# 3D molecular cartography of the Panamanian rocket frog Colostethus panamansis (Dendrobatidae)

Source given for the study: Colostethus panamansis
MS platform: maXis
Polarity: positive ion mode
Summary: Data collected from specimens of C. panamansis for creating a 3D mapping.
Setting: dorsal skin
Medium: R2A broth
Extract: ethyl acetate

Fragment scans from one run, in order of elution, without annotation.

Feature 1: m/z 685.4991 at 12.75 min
(683.574 35)
(683.492 31)
(682.675 31)
(625.388 34)
(609.495 59)
(591.400 33)
(568.310 40)
(553.415 65)
(552.428 51)
(539.938 43)
(518.381 30)
(514.526 33)
(496.348 100)
(494.124 39)
(485.376 30)
(459.465 54)
(427.298 41)
(423.312 49)
(391.231 38)
(373.296 28)
(372.170 30)
(365.229 31)
(359.093 34)
(355.132 32)
(341.209 38)
(341.137 34)
(300.112 34)
(270.079 33)
(237.151 37)
(225.082 37)
(218.090 35)
(185.085 33)
(177.121 38)
(163.026 34)
(139.102 30)
(123.097 34)

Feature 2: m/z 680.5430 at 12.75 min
(678.556 7)
(677.586 4)
(677.533 6)
(665.579 9)
(664.570 20)
(663.563 51)
(609.495 5)
(608.501 30)
(607.496 74)
(591.377 7)
(590.420 4)
(553.438 14)
(552.432 32)
(551.421 100)
(523.498 5)
(497.346 6)
(496.350 32)
(495.346 94)
(448.385 4)
(440.274 9)
(439.278 32)
(383.264 5)
(381.352 4)
(363.228 4)
(317.037 4)
(311.179 4)
(290.262 4)
(283.279 4)
(282.318 5)
(277.123 4)
(260.081 4)
(218.150 4)
(196.141 4)
(153.073 4)
(127.063 6)
(115.092 5)

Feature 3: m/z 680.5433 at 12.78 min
(678.575 5)
(678.534 3)
(678.038 4)
(677.561 7)
(665.576 6)
(664.572 14)
(663.561 31)
(609.506 9)
(608.488 18)
(608.425 4)
(607.492 76)
(607.417 6)
(591.380 4)
(553.425 7)
(552.422 35)
(551.420 86)
(503.425 4)
(497.365 6)
(496.352 22)
(496.310 4)
(495.428 6)
(495.344 100)
(440.277 4)
(439.271 21)
(439.168 3)
(434.160 4)
(327.389 4)
(313.320 3)
(311.106 4)
(310.213 4)
(309.374 5)
(195.128 5)
(185.146 4)
(173.110 4)
(146.123 4)
(123.072 4)

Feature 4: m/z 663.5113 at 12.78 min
(661.564 9)
(609.509 12)
(608.503 16)
(607.485 30)
(604.416 6)
(596.514 6)
(573.230 7)
(552.433 19)
(551.419 48)
(539.450 11)
(505.401 6)
(496.365 17)
(495.345 100)
(446.396 8)
(444.265 6)
(439.271 18)
(409.821 8)
(403.352 7)
(399.223 8)
(383.201 8)
(355.287 8)
(347.038 7)
(341.252 8)
(319.260 8)
(312.075 8)
(308.065 7)
(297.134 7)
(240.133 6)
(235.042 9)
(223.168 7)
(222.997 7)
(220.054 6)
(175.041 6)
(149.159 6)
(115.090 10)
(112.028 7)

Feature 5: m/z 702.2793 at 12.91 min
(446.202 4)
(445.196 5)
(431.151 5)
(430.161 11)
(429.160 25)
(374.151 3)
(373.147 10)
(372.170 7)
(371.166 20)
(362.092 3)
(361.089 10)
(360.089 15)
(359.089 54)
(357.128 14)
(356.130 32)
(355.129 100)
(343.068 3)
(341.075 11)
(304.071 4)
(303.068 11)
(301.108 7)
(300.112 16)
(299.111 68)
(298.133 4)
(297.131 5)
(287.055 5)
(286.057 9)
(285.057 32)
(281.097 10)
(269.024 5)
(267.044 7)
(225.081 28)
(224.102 7)
(223.102 49)
(167.082 16)
(149.069 6)

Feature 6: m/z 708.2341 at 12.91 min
(663.570 13)
(607.493 11)
(505.171 11)
(449.186 10)
(448.194 19)
(447.194 19)
(447.153 10)
(433.154 19)
(432.165 27)
(431.163 32)
(430.162 24)
(429.166 9)
(375.143 9)
(374.159 24)
(373.157 32)
(372.164 22)
(371.162 28)
(362.082 13)
(361.083 46)
(360.093 15)
(359.085 23)
(358.130 45)
(357.125 100)
(356.131 52)
(355.130 50)
(344.078 9)
(301.108 27)
(300.113 23)
(299.113 31)
(297.126 11)
(287.056 12)
(285.049 13)
(281.092 10)
(225.094 23)
(224.096 20)
(223.102 34)

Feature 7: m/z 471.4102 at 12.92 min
(469.353 30)
(469.275 100)
(464.227 47)
(451.383 34)
(432.285 42)
(413.134 32)
(397.270 38)
(381.159 34)
(377.347 39)
(311.389 29)
(311.195 34)
(287.228 37)
(267.178 45)
(264.933 36)
(263.132 32)
(253.147 31)
(244.146 47)
(226.106 39)
(221.155 45)
(218.155 29)
(205.087 38)
(195.152 32)
(189.160 31)
(188.119 29)
(165.073 46)
(163.101 38)
(151.120 34)
(147.034 33)
(122.092 35)

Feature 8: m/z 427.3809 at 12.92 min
(427.378 100)
(414.276 13)
(382.291 17)
(380.217 14)
(375.234 15)
(364.292 17)
(351.239 15)
(326.312 18)
(325.177 16)
(314.143 16)
(298.211 20)
(297.127 13)
(296.134 20)
(295.169 17)
(267.061 18)
(265.204 15)
(237.145 24)
(227.064 16)
(221.230 14)
(221.148 18)
(211.093 14)
(191.144 18)
(171.046 20)
(162.073 14)
(160.897 16)
(144.147 19)
(123.107 17)
(116.093 15)

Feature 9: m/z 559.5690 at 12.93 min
(525.298 85)
(499.380 58)
(470.193 54)
(389.257 57)
(370.256 70)
(359.236 49)
(355.229 74)
(333.218 61)
(314.114 52)
(307.119 52)
(301.194 51)
(300.349 70)
(297.114 58)
(291.240 100)
(289.059 53)
(285.008 49)
(284.060 75)
(281.192 57)
(277.209 62)
(277.060 58)
(271.041 55)
(257.982 57)
(255.146 65)
(237.194 53)
(225.077 50)
(225.018 56)
(221.152 51)
(219.057 50)
(209.103 92)
(205.088 49)
(181.129 49)
(153.009 52)
(146.117 80)
(127.097 51)
(123.106 51)
(115.095 64)

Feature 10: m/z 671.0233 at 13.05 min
(669.508 45)
(636.316 55)
(629.106 47)
(574.139 56)
(557.321 45)
(552.375 49)
(545.458 52)
(538.178 44)
(509.492 100)
(389.302 63)
(381.248 52)
(355.288 46)
(351.239 53)
(335.197 51)
(311.203 86)
(310.037 45)
(291.261 49)
(262.106 57)
(253.150 64)
(251.119 81)
(238.122 62)
(233.214 95)
(227.270 89)
(217.072 44)
(211.132 56)
(210.124 46)
(205.046 53)
(195.150 48)
(186.153 77)
(177.143 50)
(166.117 46)
(165.070 46)
(146.016 44)
(140.083 45)
(133.022 47)
(117.107 83)

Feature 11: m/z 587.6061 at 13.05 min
(585.592 64)
(585.539 100)
(569.384 50)
(540.210 52)
(526.300 48)
(523.312 48)
(500.288 50)
(496.258 54)
(486.105 55)
(479.508 46)
(476.229 48)
(385.138 78)
(381.054 49)
(380.195 51)
(363.237 61)
(340.969 46)
(329.064 46)
(321.348 52)
(309.299 59)
(306.280 52)
(295.253 61)
(290.063 50)
(287.174 46)
(287.084 52)
(285.173 61)
(284.201 52)
(274.117 70)
(270.121 61)
(252.057 50)
(229.065 50)
(203.063 48)
(137.087 48)

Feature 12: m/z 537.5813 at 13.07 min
(487.392 2)
(477.492 2)
(469.279 2)
(461.367 2)
(451.304 2)
(447.125 3)
(401.156 2)
(333.208 3)
(331.192 2)
(325.127 2)
(311.364 3)
(310.372 2)
(310.312 3)
(303.119 2)
(302.177 2)
(299.356 18)
(285.253 2)
(284.332 3)
(283.332 18)
(282.325 100)
(281.345 13)
(270.993 2)
(270.195 3)
(256.986 2)
(255.106 2)
(254.294 3)
(251.078 2)
(239.135 3)
(224.156 2)
(209.052 3)
(185.062 2)
(153.077 2)
(135.056 2)
(123.062 2)
(122.903 3)
(95.100 2)

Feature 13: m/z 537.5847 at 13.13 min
(535.537 2)
(535.431 5)
(535.252 3)
(493.308 3)
(485.393 6)
(461.352 5)
(448.284 3)
(441.341 3)
(435.418 3)
(368.260 3)
(353.244 3)
(351.141 3)
(344.217 3)
(333.375 2)
(333.209 2)
(333.067 4)
(310.385 3)
(310.348 3)
(306.176 3)
(299.359 16)
(299.097 2)
(295.202 3)
(284.077 3)
(283.330 16)
(283.068 4)
(282.325 100)
(281.348 10)
(267.045 3)
(249.151 3)
(238.002 3)
(237.147 4)
(226.096 5)
(217.141 3)
(190.011 3)
(188.118 4)
(109.121 3)

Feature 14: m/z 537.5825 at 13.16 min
(502.553 4)
(499.329 3)
(495.316 3)
(494.280 3)
(485.386 3)
(462.359 4)
(461.344 8)
(455.282 3)
(449.086 3)
(446.210 3)
(432.099 3)
(419.076 3)
(381.341 5)
(378.388 3)
(368.251 3)
(342.209 3)
(337.179 3)
(331.080 3)
(311.995 3)
(300.358 4)
(299.354 8)
(289.203 3)
(284.338 9)
(283.328 13)
(283.076 3)
(282.326 100)
(281.342 13)
(277.102 3)
(231.064 3)
(215.120 3)
(209.147 4)
(209.051 4)
(202.795 3)
(193.081 5)
(191.080 3)
(175.135 5)

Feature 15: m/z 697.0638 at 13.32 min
(695.501 29)
(694.607 39)
(636.371 24)
(588.640 24)
(467.404 22)
(409.342 26)
(390.319 33)
(389.325 24)
(379.158 27)
(371.168 26)
(363.316 23)
(363.271 24)
(350.324 30)
(349.323 22)
(339.262 23)
(333.073 26)
(311.341 44)
(302.256 23)
(291.272 72)
(277.100 23)
(262.219 26)
(244.216 24)
(243.026 26)
(238.158 24)
(234.217 28)
(233.216 85)
(233.074 25)
(207.128 30)
(197.104 25)
(176.101 23)
(175.166 35)
(166.154 26)
(165.048 24)
(134.110 24)
(117.110 100)
(99.099 26)

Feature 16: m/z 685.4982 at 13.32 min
(683.799 50)
(682.646 61)
(682.398 60)
(682.258 47)
(615.421 53)
(567.279 49)
(553.455 47)
(552.411 58)
(509.467 48)
(497.355 47)
(430.361 53)
(429.260 47)
(417.033 50)
(405.342 60)
(395.185 47)
(387.131 48)
(370.076 53)
(356.224 48)
(336.213 52)
(327.128 60)
(309.193 79)
(308.924 48)
(303.217 48)
(299.112 48)
(283.207 47)
(281.183 50)
(254.110 65)
(251.224 57)
(234.211 60)
(233.155 69)
(199.168 51)
(197.113 100)
(181.111 58)
(163.176 58)
(155.165 72)
(127.094 50)

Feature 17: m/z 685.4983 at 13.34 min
(683.634 47)
(682.435 53)
(628.245 64)
(538.436 43)
(523.550 39)
(501.360 43)
(465.185 40)
(447.165 45)
(440.279 42)
(434.169 41)
(412.492 42)
(412.092 45)
(394.199 40)
(381.203 43)
(359.086 79)
(346.242 40)
(322.283 39)
(315.219 53)
(310.149 48)
(309.211 48)
(297.100 42)
(286.187 42)
(281.002 47)
(251.129 48)
(234.220 49)
(227.063 100)
(225.078 43)
(223.162 41)
(223.126 47)
(207.145 39)
(195.029 50)
(172.055 42)
(164.027 62)
(163.069 51)
(158.049 41)
(156.978 40)

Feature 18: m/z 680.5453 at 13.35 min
(664.571 22)
(663.563 47)
(632.461 9)
(608.934 7)
(608.499 24)
(607.489 79)
(592.367 13)
(554.444 14)
(553.431 14)
(552.422 33)
(551.423 100)
(520.526 6)
(496.351 31)
(495.345 75)
(493.886 9)
(461.460 6)
(439.272 18)
(405.395 7)
(381.345 13)
(379.230 7)
(373.237 8)
(369.251 7)
(366.272 7)
(337.185 6)
(309.229 7)
(289.104 7)
(273.153 6)
(271.163 7)
(248.100 8)
(240.058 9)
(231.024 9)
(219.062 15)
(205.186 6)
(167.087 7)
(115.095 8)
(101.087 7)

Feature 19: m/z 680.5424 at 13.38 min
(678.545 3)
(677.554 6)
(677.394 5)
(665.575 7)
(664.579 20)
(663.557 35)
(663.462 3)
(621.533 3)
(609.518 9)
(609.481 7)
(608.545 4)
(608.495 35)
(607.488 90)
(607.401 3)
(591.377 4)
(553.428 6)
(552.421 25)
(551.418 84)
(545.374 3)
(498.355 3)
(497.363 7)
(496.424 4)
(496.351 22)
(495.344 100)
(469.281 3)
(439.277 25)
(363.236 3)
(341.206 3)
(339.049 3)
(285.236 4)
(229.041 3)
(217.096 4)
(175.066 3)
(173.106 3)
(169.035 4)
(134.043 4)

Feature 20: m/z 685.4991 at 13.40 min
(683.574 30)
(682.405 39)
(682.364 71)
(665.591 50)
(621.483 28)
(609.505 100)
(608.492 68)
(553.424 89)
(552.442 44)
(515.574 31)
(497.345 48)
(496.353 96)
(473.342 26)
(448.318 32)
(441.290 47)
(440.271 47)
(429.162 32)
(427.368 26)
(415.331 28)
(408.317 27)
(401.157 27)
(381.345 27)
(273.144 43)
(267.157 28)
(263.051 42)
(262.140 29)
(245.102 36)
(225.091 29)
(217.049 54)
(137.081 65)
(123.063 41)

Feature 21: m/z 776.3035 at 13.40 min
(503.192 7)
(446.185 7)
(445.192 16)
(431.157 9)
(430.159 8)
(429.164 33)
(416.111 5)
(415.110 7)
(375.141 5)
(373.142 18)
(372.158 11)
(371.161 39)
(361.092 8)
(360.091 17)
(359.085 41)
(358.118 5)
(357.126 31)
(356.129 43)
(355.130 100)
(345.036 5)
(303.069 7)
(302.111 5)
(301.110 7)
(300.112 11)
(299.111 68)
(297.129 15)
(286.060 13)
(285.056 15)
(281.102 10)
(269.024 6)
(267.043 8)
(225.078 13)
(224.103 9)
(223.099 38)
(168.081 5)
(167.081 16)

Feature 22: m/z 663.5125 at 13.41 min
(661.796 6)
(624.307 6)
(622.121 4)
(609.381 4)
(608.484 6)
(607.494 32)
(605.425 4)
(561.462 4)
(552.428 12)
(551.421 65)
(530.242 4)
(497.386 5)
(496.351 18)
(495.349 100)
(459.102 4)
(440.284 7)
(439.269 23)
(419.080 4)
(399.055 4)
(383.187 6)
(377.082 4)
(317.072 5)
(304.183 4)
(297.319 4)
(275.024 5)
(251.087 4)
(243.060 4)
(237.143 4)
(218.146 7)
(217.144 4)
(211.180 4)
(211.069 4)
(198.159 5)
(197.112 5)
(187.106 4)
(159.024 4)

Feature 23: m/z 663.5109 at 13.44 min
(661.688 5)
(622.116 6)
(609.507 5)
(608.501 12)
(607.494 31)
(554.431 5)
(552.437 24)
(551.420 74)
(510.561 6)
(496.416 5)
(496.350 31)
(495.350 100)
(481.432 6)
(460.070 5)
(453.223 5)
(445.069 5)
(442.142 6)
(440.290 12)
(439.279 41)
(435.233 5)
(397.303 5)
(395.095 6)
(383.200 25)
(337.162 6)
(308.203 5)
(304.134 6)
(301.073 8)
(295.200 6)
(274.095 6)
(247.050 5)
(241.256 6)
(225.110 5)
(222.155 6)
(185.144 6)
(175.065 6)
(138.921 6)

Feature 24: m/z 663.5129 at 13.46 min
(661.658 4)
(661.568 5)
(630.332 6)
(608.485 19)
(607.489 30)
(607.409 5)
(606.629 4)
(553.441 8)
(552.423 18)
(551.416 64)
(514.370 4)
(498.355 5)
(497.364 9)
(496.350 32)
(495.345 100)
(456.259 5)
(440.269 8)
(439.276 27)
(399.279 5)
(383.203 10)
(367.229 5)
(363.236 5)
(327.141 4)
(327.107 4)
(325.208 4)
(287.170 4)
(253.116 4)
(229.089 4)
(219.185 4)
(195.128 5)
(150.127 4)
(140.092 4)
(137.078 6)
(131.055 4)
(125.156 5)
(107.102 4)

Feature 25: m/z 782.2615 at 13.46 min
(782.261 23)
(447.218 12)
(431.153 32)
(417.114 12)
(415.121 14)
(374.170 22)
(373.162 18)
(372.158 13)
(362.212 12)
(362.103 11)
(361.090 65)
(360.096 21)
(359.126 15)
(359.094 25)
(358.122 45)
(357.129 100)
(356.129 35)
(355.129 30)
(343.078 13)
(301.107 46)
(300.108 35)
(299.107 29)
(297.131 13)
(289.053 13)
(288.055 17)
(285.057 20)
(283.093 14)
(237.147 14)
(227.093 11)
(225.084 29)
(224.100 23)
(223.099 35)
(210.056 14)
(167.078 28)
(153.115 14)
(124.110 27)

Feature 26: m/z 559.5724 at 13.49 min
(557.328 52)
(525.097 66)
(499.253 51)
(493.072 66)
(479.322 51)
(444.142 56)
(393.199 61)
(382.325 50)
(373.087 50)
(369.217 58)
(365.297 65)
(352.031 49)
(350.091 48)
(327.182 100)
(293.230 78)
(285.181 53)
(266.217 50)
(249.192 61)
(235.129 71)
(231.064 51)
(229.043 59)
(219.179 49)
(207.179 54)
(206.966 60)
(201.041 56)
(179.103 51)
(177.145 61)
(173.105 66)
(161.044 54)

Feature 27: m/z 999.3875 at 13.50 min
(504.190 8)
(489.150 7)
(447.192 13)
(446.187 5)
(445.204 16)
(432.155 8)
(431.154 9)
(430.167 18)
(429.159 24)
(416.111 5)
(374.144 6)
(373.143 18)
(372.156 24)
(371.164 62)
(361.083 12)
(360.093 21)
(359.089 43)
(358.126 4)
(357.131 22)
(356.133 37)
(355.130 100)
(341.080 8)
(303.070 14)
(301.105 15)
(300.106 9)
(300.083 5)
(299.113 42)
(297.133 8)
(285.051 16)
(281.100 10)
(239.144 5)
(225.081 15)
(223.103 19)
(221.122 5)
(220.070 4)
(167.078 6)

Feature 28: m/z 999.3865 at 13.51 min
(504.181 4)
(503.192 5)
(447.183 8)
(446.180 5)
(445.203 12)
(435.165 4)
(432.177 3)
(431.162 6)
(430.162 16)
(429.159 27)
(416.109 4)
(415.103 7)
(375.144 3)
(373.143 16)
(372.160 10)
(371.167 57)
(361.087 4)
(360.088 14)
(359.147 3)
(359.090 43)
(357.128 23)
(356.128 28)
(355.128 100)
(305.073 3)
(301.110 6)
(300.111 17)
(299.112 41)
(285.053 17)
(283.099 3)
(282.099 3)
(281.097 9)
(239.142 6)
(225.081 5)
(223.103 13)
(221.117 7)
(167.080 6)

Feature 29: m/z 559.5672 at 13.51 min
(557.588 61)
(557.519 100)
(529.251 40)
(521.067 40)
(499.441 39)
(459.426 57)
(441.171 55)
(414.106 44)
(381.368 48)
(369.250 63)
(359.283 42)
(335.197 41)
(331.155 38)
(329.153 47)
(328.240 52)
(299.161 57)
(290.155 45)
(282.319 39)
(270.005 53)
(266.108 42)
(259.154 45)
(252.976 43)
(251.163 40)
(241.158 47)
(237.153 39)
(232.052 57)
(200.087 48)
(131.023 80)
(123.107 40)
(123.078 52)

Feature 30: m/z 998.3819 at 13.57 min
(503.183 6)
(447.197 7)
(446.176 5)
(445.189 28)
(438.339 5)
(431.161 15)
(430.162 22)
(429.164 36)
(374.143 6)
(373.153 20)
(372.166 20)
(371.162 58)
(361.095 12)
(361.078 8)
(360.091 9)
(359.089 40)
(358.125 8)
(357.127 10)
(356.131 48)
(355.130 100)
(341.077 8)
(303.074 6)
(301.115 5)
(300.111 13)
(299.112 52)
(297.125 5)
(285.053 11)
(282.102 5)
(272.108 5)
(267.047 7)
(248.026 5)
(239.135 10)
(225.102 6)
(224.103 7)
(223.100 13)
(167.081 8)

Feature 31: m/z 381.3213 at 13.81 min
(338.276 11)
(337.286 17)
(336.288 100)
(336.248 12)
(335.264 10)
(325.085 10)
(322.193 11)
(321.080 11)
(319.278 18)
(312.226 14)
(311.197 12)
(295.202 17)
(293.238 20)
(291.220 80)
(279.226 37)
(277.085 12)
(277.042 12)
(265.202 19)
(265.145 17)
(263.222 17)
(261.199 17)
(253.147 13)
(238.043 11)
(236.160 11)
(235.153 11)
(234.157 61)
(225.192 12)
(222.151 13)
(222.055 12)
(179.126 12)
(176.094 10)
(175.060 11)
(168.125 11)
(164.130 14)
(160.048 10)
(127.121 15)

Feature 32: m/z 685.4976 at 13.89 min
(683.382 80)
(682.681 97)
(628.034 59)
(615.418 53)
(539.208 52)
(501.970 61)
(488.416 57)
(465.236 60)
(436.376 60)
(425.265 59)
(423.207 65)
(389.368 63)
(383.214 80)
(362.200 56)
(359.087 100)
(337.296 53)
(299.118 81)
(297.192 52)
(280.110 69)
(269.118 57)
(254.872 65)
(252.169 53)
(249.264 56)
(249.039 59)
(248.032 65)
(246.125 56)
(242.082 55)
(227.200 51)
(227.071 69)
(218.093 70)
(201.047 53)
(175.058 84)
(168.080 65)
(147.011 59)
(133.005 91)
(117.127 69)

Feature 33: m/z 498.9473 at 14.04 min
(497.387 6)
(495.897 8)
(443.202 6)
(432.289 5)
(432.180 8)
(381.054 5)
(371.230 5)
(361.205 6)
(353.437 5)
(325.064 5)
(323.199 7)
(317.210 5)
(308.141 6)
(298.212 6)
(295.208 6)
(293.172 6)
(255.098 4)
(251.177 5)
(250.035 5)
(248.023 17)
(231.150 5)
(229.157 5)
(227.991 5)
(227.066 9)
(226.991 100)
(211.056 6)
(207.170 6)
(191.064 6)
(175.065 13)
(158.991 55)
(158.043 5)
(158.022 6)
(152.101 7)
(135.022 6)
(131.034 8)
(123.058 5)

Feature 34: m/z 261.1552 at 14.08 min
(259.161 58)
(215.193 48)
(214.015 45)
(205.160 35)
(205.130 34)
(200.192 50)
(200.175 50)
(178.138 35)
(177.142 32)
(167.145 33)
(165.132 31)
(160.109 38)
(149.139 33)
(147.167 50)
(147.107 100)
(136.112 34)
(133.117 53)

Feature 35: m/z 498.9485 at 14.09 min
(497.321 5)
(451.344 6)
(440.282 6)
(384.214 4)
(372.234 5)
(364.985 5)
(359.279 8)
(355.216 5)
(314.068 4)
(294.998 6)
(293.254 5)
(288.930 5)
(277.104 5)
(255.727 6)
(251.080 5)
(250.039 5)
(248.031 19)
(247.092 5)
(235.046 5)
(226.987 100)
(226.043 6)
(218.146 6)
(217.115 7)
(216.103 5)
(209.059 6)
(207.052 4)
(175.060 9)
(159.030 5)
(158.989 87)
(158.948 8)
(157.017 5)
(133.007 6)
(132.026 7)
(131.025 5)

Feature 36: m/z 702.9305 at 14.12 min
(430.990 4)
(362.987 17)
(294.983 6)
(248.027 2)
(227.991 3)
(226.990 100)
(216.953 2)
(158.991 29)

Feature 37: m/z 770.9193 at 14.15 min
(498.985 2)
(430.987 11)
(362.985 24)
(311.057 3)
(294.990 6)
(227.995 3)
(226.988 100)
(158.990 16)

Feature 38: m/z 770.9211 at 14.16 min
(498.985 3)
(430.987 15)
(362.985 22)
(294.987 7)
(226.989 100)
(158.990 14)

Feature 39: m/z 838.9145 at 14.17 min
(634.976 4)
(566.969 4)
(498.983 8)
(431.990 3)
(430.984 31)
(363.992 3)
(362.987 42)
(294.984 11)
(227.993 2)
(226.988 100)
(175.063 2)
(158.990 10)

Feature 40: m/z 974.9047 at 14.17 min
(770.972 5)
(707.030 2)
(702.980 8)
(634.983 15)
(569.019 2)
(567.975 2)
(566.983 25)
(499.984 4)
(498.987 21)
(432.986 3)
(431.992 6)
(430.986 91)
(363.991 5)
(362.986 71)
(294.987 20)
(227.995 4)
(226.990 100)
(158.989 11)
